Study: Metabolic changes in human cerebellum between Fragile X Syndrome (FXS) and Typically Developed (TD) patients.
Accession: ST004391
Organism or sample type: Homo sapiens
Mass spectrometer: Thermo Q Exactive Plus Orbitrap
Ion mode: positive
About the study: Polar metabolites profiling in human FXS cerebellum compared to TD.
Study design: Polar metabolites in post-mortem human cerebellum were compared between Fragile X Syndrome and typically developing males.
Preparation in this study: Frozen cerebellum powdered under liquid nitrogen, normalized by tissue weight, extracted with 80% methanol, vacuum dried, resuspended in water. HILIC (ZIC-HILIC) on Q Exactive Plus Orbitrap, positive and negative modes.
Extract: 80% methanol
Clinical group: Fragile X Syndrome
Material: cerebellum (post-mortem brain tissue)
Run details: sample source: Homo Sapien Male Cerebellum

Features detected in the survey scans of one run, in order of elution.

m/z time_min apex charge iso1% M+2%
156.158 5.37 2.4e4 - - -
160.181 5.37 1.8e4 - - -
107.967 5.40 4.0e4 - - -
145.170 5.40 2.6e4 - - -
167.107 5.40 2.6e4 - - -
214.180 5.40 2.4e4 - - -
300.195 5.40 2.4e4 - - -
256.175 5.40 2.4e4 - - -
536.165 5.40 2.3e4 - - -
137.107 5.40 2.0e4 - - -
259.104 5.42 3.3e4 - - -
216.098 5.42 2.8e4 - - -
245.149 5.42 2.4e4 - - -
246.108 5.42 2.0e4 - - -
134.081 5.44 4.2e4 - - -
201.976 5.44 4.1e4 - - -
126.991 5.44 3.6e4 - - -
168.102 5.44 2.2e4 - - -
278.211 5.44 1.9e4 - - -
302.196 5.44 1.5e4 - - -
212.105 5.47 8.2e4 - - -
759.220 5.47 2.1e4 - - -
319.054 5.47 2.0e4 - - -
154.123 5.47 1.8e4 - - -
444.331 5.49 3.1e4 - - -
212.128 5.49 2.4e4 - - -
97.040 5.49 2.1e4 - - -
154.913 5.49 1.6e4 - - -
162.076 5.52 4.3e4 - - -
124.087 5.52 4.2e4 - - -
138.091 5.52 1.8e4 - - -
76.076 5.54 9.3e4 - - -
239.106 5.54 7.5e4 - - -
84.045 5.54 4.2e4 - - -
145.097 5.54 3.2e4 - - -
73.077 5.54 3.1e4 - - -
113.104 5.54 3.0e4 - - -
193.122 5.54 2.5e4 - - -
334.002 5.54 2.3e4 - - -
75.056 5.54 2.3e4 - - -
